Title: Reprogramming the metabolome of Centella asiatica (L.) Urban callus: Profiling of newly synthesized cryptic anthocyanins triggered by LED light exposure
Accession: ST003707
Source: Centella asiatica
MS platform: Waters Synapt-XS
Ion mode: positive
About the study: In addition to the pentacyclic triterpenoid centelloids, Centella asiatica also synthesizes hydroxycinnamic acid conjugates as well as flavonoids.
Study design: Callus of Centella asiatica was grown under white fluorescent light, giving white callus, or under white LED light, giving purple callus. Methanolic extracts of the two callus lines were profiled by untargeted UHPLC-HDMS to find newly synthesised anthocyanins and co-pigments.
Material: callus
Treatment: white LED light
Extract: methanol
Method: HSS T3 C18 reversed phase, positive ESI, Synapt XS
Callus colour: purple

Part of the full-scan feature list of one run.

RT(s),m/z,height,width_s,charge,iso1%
903,733.539,3.7e2,6,1,44
904,207.145,2.5e2,12,-,-
904,301.099,2.0e2,5,-,-
904,600.562,2.2e2,16,-,-
904,313.262,6.0e2,3,-,-
904,710.548,2.7e2,6,-,-
904,283.288,2.4e2,5,-,-
904,354.317,6.4e2,8,-,-
905,335.245,2.2e2,5,-,-
905,711.558,3.8e2,14,-,-
905,577.560,2.3e2,9,-,-
905,207.141,2.0e2,3,-,-
906,733.558,3.4e2,3,-,-
906,357.295,2.0e2,1,-,-
906,342.133,3.8e2,26,-,-
906,319.253,2.5e2,11,-,-
906,230.161,2.3e2,2,-,-
906,313.261,2.0e2,1,-,-
907,297.269,2.0e2,4,-,-
907,382.325,5.6e2,2,1,29
907,360.340,3.0e2,2,-,-
907,710.564,3.0e2,3,-,-
907,731.533,2.1e2,4,-,-
908,704.582,3.9e2,15,-,-
908,225.155,2.9e2,26,-,-
908,301.097,2.1e2,2,-,-
908,704.598,3.2e2,4,-,-
908,687.557,3.0e2,12,-,-
908,728.586,2.4e2,14,1,49
908,248.192,6.6e2,23,-,-
908,599.560,4.1e2,17,-,-
908,733.534,4.1e2,2,-,-
908,297.266,2.3e2,2,-,-
909,710.547,3.2e2,4,-,-
909,355.251,3.2e2,2,-,-
909,396.282,3.0e2,2,-,-
909,728.594,2.0e2,9,1,48
909,404.374,4.1e2,2,-,-
909,355.319,2.1e2,5,-,-
909,283.285,2.0e2,3,-,-
910,470.388,7.1e2,3,1,36
910,514.419,3.7e2,2,1,36
910,492.432,2.6e2,2,-,-
910,600.560,2.1e2,2,-,-
910,427.354,2.0e2,1,-,-
910,342.137,2.5e2,3,1,34
910,577.570,1.9e2,1,-,-
911,687.569,2.4e2,2,-,-
911,711.559,3.6e2,7,1,36
911,199.199,2.4e2,9,-,-
911,187.144,4.1e2,20,-,-
911,733.529,3.2e2,2,-,-
911,589.881,3.0e2,2,-,-
911,733.545,4.5e2,4,-,-
911,677.951,2.6e2,2,2,65
911,677.977,2.3e2,2,-,-
912,655.943,5.4e2,2,2,70
912,631.441,3.8e2,3,1,32
912,636.413,3.0e2,1,2,78
912,653.467,2.8e2,3,2,93
912,280.118,2.2e2,3,-,-
912,599.553,4.8e2,2,-,-
912,655.936,4.2e2,3,1,34
912,733.557,4.1e2,4,-,-
912,546.356,3.0e2,1,2,35
912,710.541,2.8e2,1,-,-
912,658.419,2.4e2,2,2,72
912,632.468,2.3e2,2,-,-
912,199.194,2.1e2,2,-,-
912,631.461,3.8e2,3,2,91
912,612.411,7.2e2,3,2,47
912,609.921,3.2e2,2,-,-
913,614.394,4.7e2,3,2,81
913,631.449,4.5e2,3,2,76
913,577.561,2.3e2,3,1,50
913,734.541,2.2e2,4,-,-
913,224.148,2.1e2,1,-,-
913,592.380,5.3e2,3,1,35
913,609.938,4.4e2,3,-,-
913,592.892,3.3e2,2,-,-
913,590.894,2.8e2,3,2,39
913,590.917,2.8e2,2,-,-
913,592.370,4.4e2,3,-,-
913,614.882,2.0e2,4,-,-
913,522.404,4.4e2,4,1,34
913,544.393,2.6e2,3,-,-
913,281.271,2.2e2,5,-,-
913,570.366,5.5e2,3,2,71
913,557.389,2.4e2,3,2,47
913,199.198,2.0e2,2,-,-
914,565.905,5.5e2,3,2,39
914,599.562,4.6e2,6,-,-
914,548.847,4.4e2,2,-,-
914,570.848,2.6e2,4,2,66
914,600.556,2.4e2,4,-,-
914,369.261,2.2e2,2,-,-
914,548.879,2.1e2,2,-,-
914,549.355,2.0e2,1,-,-
914,543.389,7.0e2,3,2,61
914,733.547,4.2e2,3,-,-
